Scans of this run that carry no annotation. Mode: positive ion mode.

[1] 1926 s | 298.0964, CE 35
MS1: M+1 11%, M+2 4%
very strong | 136.0417
medium | 162.9770
weak | 144.9410

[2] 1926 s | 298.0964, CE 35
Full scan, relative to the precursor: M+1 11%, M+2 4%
very strong | 135.9653
strong | 136.9526
medium | 162.8874
weak | 163.9654

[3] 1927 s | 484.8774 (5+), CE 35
very strong | 577.4388; 581.4510
strong | 536.1053; 736.7908; 1872.5392
medium | 462.1757; 472.8589; 507.2810; 508.9050; 536.7486; 540.6318; 547.1260; 548.8439; 570.3580; 573.0235; 676.3095; 682.0718; 1876.9929; 1946.5125; 1971.3207; 1972.1368; 1985.1378

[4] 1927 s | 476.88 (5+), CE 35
very strong | 594.1243
strong | 445.8566; 462.8340; 468.7937; 588.2698
medium | 426.4874; 442.4272; 459.3570; 464.9362; 467.9523; 470.2612; 512.9830; 518.7244; 519.3368; 561.6583; 564.3275; 565.0791; 601.4388; 602.4649; 637.5793; 1961.7838; 1997.7991

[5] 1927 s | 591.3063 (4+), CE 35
very strong | 738.4270; 744.4539
strong | 551.0888; 570.4243; 578.2857; 582.2097; 672.3967; 706.7579; 726.1776; 732.3934; 734.2468; 743.5736; 1947.1078; 1980.1620
medium | 577.6280; 579.5966; 694.4514; 700.4679; 716.2037; 722.2814; 728.1784; 737.5677

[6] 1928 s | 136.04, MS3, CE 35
very strong | 114.8425

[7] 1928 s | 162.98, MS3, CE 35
very strong | 144.9840
strong | 96.9216

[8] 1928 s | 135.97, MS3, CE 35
very strong | 135.8233

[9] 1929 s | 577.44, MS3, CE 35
very strong | 505.0248; 541.3063; 544.6593; 547.6935; 570.2578
strong | 501.0674; 510.1954; 517.0516; 532.3998; 537.6711; 538.4899; 545.7237; 547.0427; 549.4207; 550.8565; 569.1031
medium | 459.0891; 494.2459; 507.7128; 540.3732; 548.5825; 552.6339

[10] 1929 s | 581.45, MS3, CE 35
very strong | 552.5812
strong | 508.7792; 514.0972; 544.6980; 554.7318
medium | 263.1876; 272.4861; 274.9835; 284.4833; 362.9694; 392.9631; 447.0435; 462.1360; 500.2396; 509.4589; 516.3560; 541.4166; 545.6982; 556.9726; 570.2288; 574.1392

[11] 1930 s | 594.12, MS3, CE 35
very strong | 480.5972; 564.7384; 580.0787; 582.2127
strong | 450.7956; 550.3760; 558.5258; 564.1023; 565.6711; 570.1252; 570.7955; 574.0847; 583.0198
medium | 246.2598; 429.4009; 430.0223; 474.8653; 532.7061; 556.4819; 574.7441; 580.8376; 587.9905

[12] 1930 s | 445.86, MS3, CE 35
very strong | 423.7449; 427.9559
strong | 341.3002; 388.7186; 431.3733; 435.5188
medium | 208.2377; 269.3235; 419.2804; 421.8510; 428.7147; 437.1067
weak | 158.0863; 227.2059; 272.3275; 385.8061

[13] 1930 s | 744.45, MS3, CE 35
very strong | 672.0069; 672.6542; 684.3453; 726.3038; 732.3873
strong | 656.4250; 662.2433; 694.8571
medium | 534.9426; 633.6948; 637.5428; 690.1024; 701.0732; 706.4413; 708.5154; 710.3063; 714.3961; 716.3269; 720.4166; 726.9130; 734.6830; 741.5689

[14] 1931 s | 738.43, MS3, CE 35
very strong | 662.3285; 720.2586
strong | 627.2065; 666.4829; 672.0677; 685.9418; 698.1633; 710.3821; 716.3397; 726.2112
medium | 509.4639; 628.3949; 634.5512; 670.5372; 672.9384; 678.1959; 684.4766; 685.1122; 700.8725; 704.1739; 720.9395; 726.9790

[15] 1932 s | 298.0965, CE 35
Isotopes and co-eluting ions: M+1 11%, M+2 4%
very strong | 135.9668
medium | 162.9968

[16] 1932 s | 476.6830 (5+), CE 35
very strong | 593.9341; 1989.6610
strong | 445.8007; 459.3287; 462.8491; 468.6115; 518.8854; 588.1683; 594.6948; 1973.6666
medium | 426.3271; 463.7078; 470.2738; 513.5405; 561.6516; 564.1861; 570.2266; 580.3483; 581.3322; 588.8657; 601.4608; 637.8622

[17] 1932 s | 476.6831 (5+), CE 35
very strong | 594.1512
strong | 441.5508; 445.7786; 462.7957; 468.3994; 470.2881; 518.8855; 588.4551; 601.3983; 1988.6422; 1995.7576
medium | 426.4117; 446.4859; 459.4852; 469.1542; 555.9793; 561.7016; 564.1266; 580.9941; 587.8326; 602.4120; 637.9330

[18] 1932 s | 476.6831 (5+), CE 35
very strong | 594.1796
strong | 445.8427; 462.7885; 468.5948; 518.9189; 561.7332; 588.3640; 601.4079
medium | 426.2992; 441.6814; 451.1018; 459.3803; 470.4872; 513.2680; 519.5692; 564.4333; 570.4638; 576.7626; 580.1313; 602.4415; 637.6506; 1973.4825

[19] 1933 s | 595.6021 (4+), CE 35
very strong | 480.6506; 573.8257; 585.0767; 585.6798
strong | 474.8080; 569.7967; 578.3995; 579.2067; 580.9066; 581.6910; 587.0401; 1963.4714; 1983.0916
medium | 450.8929; 563.0309; 563.6811; 567.7804; 587.8207; 669.3374; 941.5817; 942.6503; 1995.1383

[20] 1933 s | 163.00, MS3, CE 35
very strong | 144.9409
medium | 96.9454; 102.7551

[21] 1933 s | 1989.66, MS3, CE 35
very strong | 1980.9116
strong | 1856.3423; 1941.7568; 1945.0205; 1957.7798; 1972.0945; 1984.5459
medium | 1829.9036; 1851.0740; 1881.8157; 1920.6873; 1932.7820; 1961.7173; 1976.4939; 1979.2976; 1986.1755
weak | 1936.7866; 1942.5918

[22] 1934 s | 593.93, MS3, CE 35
very strong | 564.4016
strong | 480.5067; 558.4382; 570.4012; 574.0109; 580.1946; 582.4279
medium | 437.1541; 450.9042; 475.0774; 481.5190; 511.4901; 544.3156; 545.2491; 549.8972; 550.6703; 556.2737; 559.2967; 565.5767; 571.2737; 583.2878
weak | 575.0387

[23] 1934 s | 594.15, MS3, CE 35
very strong | 564.4677
strong | 480.5795; 558.5381; 570.2158; 573.8644; 579.9037; 582.2894; 588.2432
medium | 451.1411; 456.9738; 474.7480; 475.6374; 507.5069; 513.4199; 544.0247; 550.2682; 566.5710; 570.9455; 574.6259; 580.6484; 583.0389
weak | 481.3331

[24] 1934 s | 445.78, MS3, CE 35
very strong | 422.4090; 427.8699; 428.5328; 430.8458; 435.4934
strong | 341.2953; 417.4128; 423.4988; 426.5182; 434.3521; 436.6235; 437.3580
medium | 334.7466; 342.3064; 348.2093; 397.2804; 424.9077
weak | 433.5119

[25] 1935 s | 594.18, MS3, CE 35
very strong | 564.4761; 582.6458
strong | 474.9483; 480.6857; 550.3815; 558.4638; 570.3856; 574.0239; 579.9454
medium | 549.5628; 553.4645; 559.1960; 568.3987; 571.3069; 580.6178; 581.9830; 583.6472; 588.2145
weak | 433.4208; 510.5940; 544.8035; 555.1268

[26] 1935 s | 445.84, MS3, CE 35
very strong | 428.0385; 435.2497
strong | 226.1784; 417.2599; 423.8128; 430.9143
medium | 129.0494; 341.6119; 342.4214; 428.6801; 432.3653; 434.1139

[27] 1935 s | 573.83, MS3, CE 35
very strong | 451.0048; 564.9656
strong | 446.0002; 475.5966; 552.7853; 558.9564; 563.1855
medium | 352.2276; 426.4100; 441.9510; 444.6079; 457.6496; 489.0657; 530.5922; 537.0142; 543.6440; 548.8823; 559.7485; 565.6835
weak | 398.2826; 470.3638

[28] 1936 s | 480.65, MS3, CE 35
very strong | 445.1003; 450.9231; 460.7383; 466.4617; 469.1629; 474.8133
strong | 413.1622; 426.7876; 437.1874; 439.5580; 457.2829
medium | 236.0507; 246.3079; 417.1325; 425.7553; 428.6360; 451.7846; 453.5113; 454.5311
weak | 268.0271; 440.3385

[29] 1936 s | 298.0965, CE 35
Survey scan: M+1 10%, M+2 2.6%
very strong | 135.9471
medium | 162.9748

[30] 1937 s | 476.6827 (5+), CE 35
very strong | 594.0945
strong | 445.8178; 459.5411; 462.8487; 468.6379; 518.8973; 588.4804
medium | 426.2961; 441.6354; 442.3714; 451.3306; 470.4918; 561.3725; 562.1356; 564.3938; 579.9469; 601.4380; 1950.6744; 1974.2980; 1979.7351; 1988.0763; 1997.3284

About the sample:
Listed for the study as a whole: food metagenome, blank sample
MS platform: LTQ-FT (Thermo Fisher Scientific)
This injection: food: Bread; organism: food metagenome
Dataset: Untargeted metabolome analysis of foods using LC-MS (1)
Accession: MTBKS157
